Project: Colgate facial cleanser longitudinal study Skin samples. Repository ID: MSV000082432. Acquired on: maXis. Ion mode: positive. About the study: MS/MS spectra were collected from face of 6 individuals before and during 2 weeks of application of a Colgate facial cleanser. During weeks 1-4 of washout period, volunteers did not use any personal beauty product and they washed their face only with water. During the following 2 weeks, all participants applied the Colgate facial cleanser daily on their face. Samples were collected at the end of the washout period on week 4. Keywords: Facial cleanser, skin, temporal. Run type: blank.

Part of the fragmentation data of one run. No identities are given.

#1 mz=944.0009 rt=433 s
236.9180	100.0
337.1116	100.0
428.2787	92.2
363.1780	64.7
656.8921	58.8
425.2021	54.9
702.3571	54.9
941.8208	25.5

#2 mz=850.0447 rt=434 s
808.0028	100.0
809.0065	16.7
429.9615	9.8
810.0155	9.8
402.0971	9.5
339.9309	7.5
675.9918	7.0
675.9554	6.6
276.8025	6.5
543.9734	6.4
535.2712	6.1
437.1277	6.0
521.3037	6.0
695.9912	6.0

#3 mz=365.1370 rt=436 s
365.1387	100.0
349.2103	9.1
179.1046	8.4
157.9632	6.7
363.3266	5.6
287.1263	5.2
129.0861	4.9
193.0838	4.7
251.1201	4.5
307.1535	3.6
317.2299	2.7

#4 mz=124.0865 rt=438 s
124.0863	100.0
123.9648	12.7
123.0784	5.1

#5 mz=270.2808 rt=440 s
270.2824	100.0
228.2279	32.5
229.2186	28.2
158.1496	26.6
171.0663	18.2
213.0169	18.2
191.0082	16.2
189.8938	14.6
139.1184	13.6

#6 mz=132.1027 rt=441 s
132.1039	100.0
86.0978	17.3

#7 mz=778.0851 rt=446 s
693.9918	100.0
425.3161	43.5
736.0472	42.2
251.0417	23.7
694.9848	21.4
778.0876	19.8
289.9491	19.5
702.4767	18.5
246.9135	18.2
426.2755	17.9
238.1075	17.5
436.0373	16.2
641.7234	16.2
733.3207	15.9

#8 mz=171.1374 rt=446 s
171.1392	100.0
129.0850	9.2

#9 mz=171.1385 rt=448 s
171.1385	100.0
171.0680	15.4
170.0668	10.1
170.1238	8.4
170.9467	5.2

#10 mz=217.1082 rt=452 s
217.1056	100.0
109.1040	13.0
201.0784	11.2

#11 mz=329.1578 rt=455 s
329.1560	100.0
207.1305	25.3
181.0879	22.3
255.1104	22.3
113.0597	18.1
209.1820	16.9
263.2358	16.9
327.1383	15.7
222.9945	14.8
309.2039	14.5
195.0621	12.3
327.1770	9.0
267.1590	6.6
312.2086	4.5

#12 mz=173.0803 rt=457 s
173.0773	100.0
172.0615	26.6
172.0196	25.1
173.4082	10.1

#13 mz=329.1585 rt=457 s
329.1614	100.0
271.1178	23.1
290.1517	21.4
291.1487	18.3
192.8475	16.2
287.3085	15.5

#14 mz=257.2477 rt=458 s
257.2497	100.0
139.1129	9.5
103.0810	6.7
171.1795	6.0
149.1354	5.5
145.1182	4.6
82.8978	4.5
197.0845	4.3
239.1535	3.8
198.8618	3.7
187.1718	3.2
217.0879	3.2
89.0646	2.8
240.1295	2.7

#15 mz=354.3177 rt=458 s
354.3148	100.0
332.3036	41.6
331.3039	40.4
313.2945	29.2
230.1329	19.8
317.1824	19.5
275.1683	16.0
124.0802	14.9
117.0700	14.3
96.9226	12.6
331.2061	11.7
333.3091	11.5
189.0148	10.3
352.2437	10.3

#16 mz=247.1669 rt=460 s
124.0872	100.0
247.1705	79.9
206.1362	20.0
205.0907	11.4
125.0914	8.7

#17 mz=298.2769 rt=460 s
257.2459	100.0
239.2383	29.6
275.2607	22.8
258.2503	20.9
240.2409	10.1
97.1030	8.4
101.0572	7.9
99.1148	6.6
133.1061	5.4
183.0936	4.0

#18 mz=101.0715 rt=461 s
101.0712	100.0
101.1065	23.7

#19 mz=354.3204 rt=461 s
331.3059	100.0
354.3161	92.7
313.2909	46.0
332.3026	26.3
131.0894	21.4
123.0842	19.9
103.0366	17.5
314.2935	15.3
295.1239	14.8
136.0801	12.9
295.1572	12.9
147.0856	12.4
333.2976	11.7
230.1530	10.5

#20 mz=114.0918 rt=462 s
114.0926	100.0
113.0739	35.6

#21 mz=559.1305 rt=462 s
559.1343	100.0
337.1073	8.6
257.1474	6.4
374.0973	6.1
151.1122	5.9
356.0952	5.8
359.0711	5.6
99.0757	5.1
339.0238	5.1
357.0893	5.0
383.6825	4.9
373.1063	4.8
205.1187	4.6
166.1197	4.5

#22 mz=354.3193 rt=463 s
331.3020	100.0
354.3188	80.4
313.2961	19.6
352.2245	18.9
79.0206	18.6
193.0869	17.9
349.3085	17.9
93.0390	14.4
332.3066	13.6
352.2624	13.4
314.2958	13.1
275.1686	12.9
209.0718	12.4
135.0854	10.4

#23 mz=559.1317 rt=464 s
559.1363	100.0
373.1027	12.1
371.1104	8.7
228.0383	8.1
357.0707	8.1
374.0947	7.9
501.4566	7.6
342.0983	6.9
515.3298	6.9
98.9161	6.7
185.0801	6.5
442.2321	6.1
192.0276	6.0
233.0807	5.9

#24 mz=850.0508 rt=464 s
808.0001	100.0
850.0463	51.6
808.9980	39.3
675.9908	19.7
429.9552	13.3
563.9485	10.4
226.9153	10.2
299.9338	9.7
267.0085	8.7
319.9378	8.3
207.0600	8.0
393.1896	8.0
227.9190	7.9
273.0601	7.5

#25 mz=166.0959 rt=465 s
166.0970	100.0
125.0869	34.5
82.9454	21.4

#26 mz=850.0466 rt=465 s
807.9974	100.0
809.0020	31.2
850.0556	20.8
675.9941	13.5
677.0084	10.0
391.9491	8.3
411.9371	7.7
236.9565	7.5
298.9303	7.5
299.9200	7.4
624.2825	6.5
272.9063	6.3
293.8901	6.3
601.4487	6.2

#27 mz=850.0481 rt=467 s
808.0057	100.0
850.0453	46.8
809.0175	14.3
808.9867	14.1
563.9631	10.5
675.9874	8.7
479.7207	7.2
503.0348	7.1
452.9535	6.8
155.9824	6.2
320.9249	6.1
475.2605	6.0
245.9328	5.8
234.9541	5.6

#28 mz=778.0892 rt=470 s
693.9849	100.0
736.0225	47.1
219.1558	32.3
774.1461	27.6
347.0090	26.9
309.1471	26.1
369.2536	26.1
387.2147	24.5
382.2893	24.1
255.2109	21.4
361.2649	21.0
501.9644	19.8
541.9705	19.1
407.0979	18.7

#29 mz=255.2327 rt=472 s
219.2131	100.0
253.0791	86.8
149.1285	79.4
121.1148	26.5

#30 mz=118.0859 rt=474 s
118.0866	100.0

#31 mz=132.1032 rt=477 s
132.1046	100.0
99.5142	30.4
121.9629	25.8
86.0960	17.5

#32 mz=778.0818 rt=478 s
693.9919	100.0
778.0745	26.6
115.0779	25.3
104.0677	23.4
437.2956	22.5
335.1967	20.9
317.9344	20.3
284.9954	19.7
339.7987	17.8
694.0514	17.8
242.1151	17.2
327.9870	16.9
367.1483	16.6
449.9578	16.6

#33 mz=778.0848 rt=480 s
693.9890	100.0
429.9504	41.1
541.9626	33.0
271.2470	27.4
778.0825	26.8
561.9752	25.2
389.2490	23.7
381.1852	22.4
123.0895	21.2
401.9517	20.3
233.9839	18.1
759.7459	18.1
385.1900	16.5
233.1779	16.2

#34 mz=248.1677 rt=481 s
124.0870	100.0
209.1109	14.3
189.1124	13.6
206.1461	11.6

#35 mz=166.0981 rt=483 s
166.0985	100.0
157.9933	24.9
124.0807	18.6

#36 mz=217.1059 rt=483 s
217.1072	100.0
216.1248	13.0
216.0867	6.8

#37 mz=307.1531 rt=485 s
139.0757	100.0
305.1424	98.2
151.8689	87.2
156.1060	81.8
261.1181	78.2
249.1088	60.0

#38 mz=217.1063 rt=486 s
217.1066	100.0

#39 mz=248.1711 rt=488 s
124.0855	100.0
207.1155	13.5

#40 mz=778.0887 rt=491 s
693.9888	100.0
736.0362	78.5
778.0936	36.1
175.1136	32.9
338.9220	31.5
297.9337	30.6
319.9271	30.6
242.8518	30.1
696.0013	29.7
432.2847	29.2
409.9413	23.7
467.4119	23.7
309.1327	22.8
244.9194	22.4

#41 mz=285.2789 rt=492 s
285.2816	100.0
121.0830	16.2
158.9690	14.8
139.1124	13.2
89.0622	12.3
149.0206	12.3
207.1368	11.3
267.2340	11.1
220.9151	10.5
131.1020	9.1
249.2555	3.0

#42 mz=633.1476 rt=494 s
633.1512	100.0
89.0488	7.2
264.2662	7.2
112.8971	7.0
432.0955	7.0
373.1045	6.6
374.1176	6.3
355.1724	5.8
271.0110	5.7
631.3025	5.6
225.0652	5.0
224.0637	4.9
223.0556	4.8
630.2220	4.8

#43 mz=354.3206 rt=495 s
354.3210	100.0
331.3043	65.0
332.3033	47.3
313.2831	26.3
79.0223	24.8
101.0675	24.6
95.0190	21.5
285.0129	18.2
98.0338	17.0
268.1293	16.5
99.0577	14.4
351.3209	14.4
281.1277	14.2
320.3130	13.4

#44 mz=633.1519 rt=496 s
633.1567	100.0
138.1026	21.6
374.0917	20.5
224.0704	19.8
355.0543	16.5
291.1146	15.6
373.0997	14.2
175.1385	14.0
347.0515	14.0
121.0604	13.3
358.0640	13.3
356.0811	13.0
552.5558	12.3
562.0057	12.3

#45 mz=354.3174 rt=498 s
331.3030	100.0
332.3016	36.5
147.0838	17.6
332.1712	16.6
117.0707	15.4
224.0681	14.3
335.2314	14.3
197.0798	14.1
131.0777	12.5
295.1624	12.5
230.1426	12.2
313.2983	11.2
123.0420	10.8
312.3258	10.6

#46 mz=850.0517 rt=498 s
808.0051	100.0
850.0551	46.4
675.9723	24.6
809.0096	14.8
337.1109	13.6
234.9731	10.9
349.9894	10.6
285.9254	9.4
595.9351	8.6
533.0292	8.3
659.9636	8.3
245.9371	7.8
546.9899	7.7
461.0017	7.3

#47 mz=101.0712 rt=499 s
101.0710	100.0
100.0732	25.3
101.1748	4.8

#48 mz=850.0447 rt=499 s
808.0009	100.0
850.0496	50.8
809.0159	27.1
236.9639	18.0
299.9300	15.5
449.9709	15.3
543.9626	15.0
675.9873	14.9
319.9540	11.9
227.9232	11.8
535.4924	11.5
563.9633	11.3
810.0126	11.2
655.9731	11.0

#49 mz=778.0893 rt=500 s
693.9940	100.0
736.0285	48.5
778.0789	38.5
390.9548	28.5
403.0725	27.8
297.9408	27.0
261.1027	25.9
258.1637	25.6
279.1568	25.6
677.9685	24.8
461.2017	23.7
371.1147	21.1
395.1576	21.1
243.9492	20.7

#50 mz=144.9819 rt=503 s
144.9831	100.0
121.9637	47.8

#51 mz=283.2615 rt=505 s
237.2221	100.0
98.0727	61.7
203.1390	46.1
123.0793	43.7
139.1154	40.1
135.1104	33.5
249.1882	28.7
265.1456	26.3
164.9266	23.4
137.1273	22.8
267.1904	22.2
265.1236	18.6

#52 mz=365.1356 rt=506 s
365.1363	100.0
363.2975	12.6
180.0940	10.2
363.2099	6.1
112.0842	5.7
251.1369	5.5
363.1754	5.5
150.0242	4.8

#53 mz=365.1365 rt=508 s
365.1355	100.0
307.0070	6.9
251.0868	4.7
221.1162	4.6
363.2061	2.7

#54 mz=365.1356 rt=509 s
365.1373	100.0
206.9010	7.6
118.0830	6.7
180.1144	6.6
243.1004	6.2
363.2172	6.0
347.1765	5.9
293.1522	5.5
291.1310	4.9
98.1026	4.8
197.0819	4.6
337.3041	4.6
249.1376	4.4
283.1503	4.3

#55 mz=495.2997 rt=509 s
493.4124	100.0
267.1402	97.0
242.2798	87.9
199.1301	83.4
223.2448	83.4
432.9758	77.3
417.2525	69.7
457.3965	69.7
124.0856	65.2
433.2946	63.6
284.8107	62.1
380.1659	60.6
139.1112	56.1
309.1364	51.5

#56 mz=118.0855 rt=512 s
118.0856	100.0
118.4208	3.9

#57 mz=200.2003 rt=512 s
200.2037	100.0
193.0093	26.1
111.0987	22.2

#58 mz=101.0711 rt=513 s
101.0715	100.0
100.1149	16.2

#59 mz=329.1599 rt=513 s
329.1603	100.0
327.2423	26.8
103.0390	18.3
183.0632	16.5
271.1206	13.6
327.1383	12.8
123.1208	12.6
98.9863	12.4
191.1111	12.0
223.0906	11.6
253.1031	11.4
207.1165	8.1
177.1008	7.7
249.2636	7.7

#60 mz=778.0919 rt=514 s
693.9931	100.0
429.9561	27.1
778.0863	26.0
175.1337	16.1
469.9677	16.1
237.1823	15.9
317.9529	15.2
297.1227	14.8
381.1917	14.8
254.9746	14.5
123.0423	13.6
183.1825	13.6
189.0731	13.6
736.0269	13.4

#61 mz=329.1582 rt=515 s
329.1562	100.0
137.0546	30.6
243.0865	30.6
285.0536	29.8
255.1169	29.4
98.9801	27.8
223.1655	26.5
327.1567	25.3
205.1229	22.9
207.1231	19.6
165.1146	19.2
185.1592	18.8
198.0762	18.8
275.1349	18.4

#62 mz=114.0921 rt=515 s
114.0922	100.0

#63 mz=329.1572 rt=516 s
329.1551	100.0
327.2482	27.7
271.1167	19.6
148.0838	17.6
313.0988	17.1
109.0620	16.8
269.1376	16.3
98.9814	15.8
327.3404	14.5
213.1128	13.7
283.1573	13.5
133.0841	12.5
327.2214	10.9
299.2635	10.4

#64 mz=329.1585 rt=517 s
329.1573	100.0
327.1906	19.8
197.0866	13.3
307.1991	12.5
252.9965	12.3
327.2437	12.3
180.0115	10.8
306.2927	9.8
261.2252	8.3
189.1609	7.9
291.0825	7.1
327.1373	4.2

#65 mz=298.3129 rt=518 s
298.3113	100.0
233.2180	20.6
296.2924	19.1
181.1281	15.7
184.8876	15.7
209.0836	15.7
238.0618	11.8
281.1386	10.3
296.1541	7.8
269.0740	6.9
85.1003	4.4

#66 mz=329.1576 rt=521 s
329.1609	100.0
283.1669	26.2
275.2121	17.7
255.1056	14.4
277.2240	13.2
207.1061	10.6
271.1108	8.5
286.3301	6.6
211.1584	6.4
255.1554	6.4
307.2118	6.1
172.0847	4.7

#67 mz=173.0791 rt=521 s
173.0785	100.0
108.0561	19.3
150.2181	5.5

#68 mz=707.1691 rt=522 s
707.1677	100.0
371.0988	19.0
447.1208	16.2
372.0976	16.0
373.0965	11.6
287.0105	8.1
374.1092	7.8
429.0980	6.8
300.0649	6.0
357.0663	5.6
223.0632	5.4
225.0630	5.3
431.0911	5.3
365.1388	5.2

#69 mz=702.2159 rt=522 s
371.1024	100.0
355.0719	64.7
223.0656	51.3
429.0951	29.6
299.0630	27.2
225.0451	24.5
445.1348	24.0
372.1095	23.3
359.0236	19.8
300.0567	18.6
357.0703	17.8
285.0053	15.7
431.0928	14.9
356.0733	14.3

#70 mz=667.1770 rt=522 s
429.0874	100.0
430.0917	53.0
355.0768	42.0
359.0286	34.7
431.0891	28.6
285.0108	27.8
283.2660	24.6
239.0891	22.3
311.2882	20.9
361.0278	17.1
299.0516	15.2
341.0208	14.6
207.0416	14.4
383.1392	13.2

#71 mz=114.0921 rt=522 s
114.0904	100.0
114.0304	31.5
114.0650	29.4
113.0709	20.8

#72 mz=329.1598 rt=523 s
329.1589	100.0
327.1057	30.9
311.1806	27.4
255.1223	22.2
127.0376	19.1
197.0823	18.1
327.2550	17.0
183.0598	16.7
179.1021	16.0
292.1857	13.5
327.1486	9.0

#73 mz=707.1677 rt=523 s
707.1707	100.0
373.1060	37.6
371.1049	27.1
117.0899	17.1
224.0624	15.2
356.0884	15.1
622.0491	14.6
579.9796	13.2
447.1165	12.5
195.0927	11.1
285.0164	11.1
370.3493	10.5
449.1122	10.5
448.1009	10.0

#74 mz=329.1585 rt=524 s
329.1577	100.0
327.1440	24.0
327.2487	20.6
80.9503	19.3
197.0795	14.4
227.1293	13.9
295.1915	13.9
233.0401	11.9
136.0856	10.3
310.3207	9.8
270.2805	8.5
327.2145	8.2
255.1259	8.0
311.1841	5.9

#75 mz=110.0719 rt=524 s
110.0719	100.0
108.5150	45.7

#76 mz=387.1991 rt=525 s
387.2037	100.0
385.1790	34.9
297.0825	28.1
293.1399	25.7
157.1358	20.9
283.1593	18.1
339.3488	17.7
221.1136	16.9
385.2500	16.5
333.8354	12.0

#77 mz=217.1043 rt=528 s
217.1036	100.0
198.1147	17.3
110.1071	9.3
181.0814	8.6
181.1198	8.2
177.1139	3.9

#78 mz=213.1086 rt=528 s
213.1105	100.0
136.0843	23.8

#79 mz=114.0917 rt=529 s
114.0921	100.0
113.0968	18.9
113.0249	14.6
114.5013	5.5
114.2549	4.5

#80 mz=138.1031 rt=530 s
138.1034	100.0
138.0571	33.3
137.0770	27.3
138.0225	20.7

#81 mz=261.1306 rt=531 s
261.1360	100.0
261.0999	52.9
260.1231	30.8
260.1425	21.2

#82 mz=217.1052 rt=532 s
178.1136	100.0
144.1761	13.6

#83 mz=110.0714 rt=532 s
110.0732	100.0
109.0739	64.2
110.0558	23.7

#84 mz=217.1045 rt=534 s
217.1068	100.0
177.0890	11.2
119.0887	8.3
159.1176	7.7

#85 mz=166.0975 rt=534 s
166.0983	100.0
125.0763	18.8

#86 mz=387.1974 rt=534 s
387.2018	100.0
385.2538	40.2
341.2005	35.9
179.0674	26.9
385.1807	23.9
157.1193	23.6
205.1230	23.3
255.1248	22.9
185.1830	19.9
149.0376	18.6
99.0756	18.3
327.0070	17.9
339.3429	16.3
385.3452	16.3

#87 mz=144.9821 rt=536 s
121.9661	100.0
144.9852	53.5
103.0737	12.7
128.0709	11.1
131.9603	5.8
132.9603	4.7

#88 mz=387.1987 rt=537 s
387.2010	100.0
283.1536	47.5
349.2380	27.6
385.2491	25.5
123.0765	21.1
385.2354	20.8
229.1509	19.9
123.0412	17.4
339.3436	17.1
265.0316	16.1
269.1717	16.1
286.1278	14.3
353.1609	13.7
341.1953	12.4

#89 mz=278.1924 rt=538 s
278.1953	100.0
143.0725	16.5
135.1224	15.2
233.1304	14.4
163.0653	11.1
186.1377	10.6
136.9823	5.2
150.1730	5.2

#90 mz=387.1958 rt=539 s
387.1935	100.0
385.2267	54.2
111.0411	26.4
123.0433	17.8
231.0951	17.1
225.0495	16.3
385.2863	16.3
385.1772	12.9
291.1983	10.6
343.1826	4.9

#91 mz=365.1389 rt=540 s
365.1392	100.0
127.1118	13.1
105.0691	12.0
164.1527	11.8
113.0568	11.2
177.0903	10.7
251.0449	9.7
181.0840	9.6
233.1761	8.2
349.3571	8.1
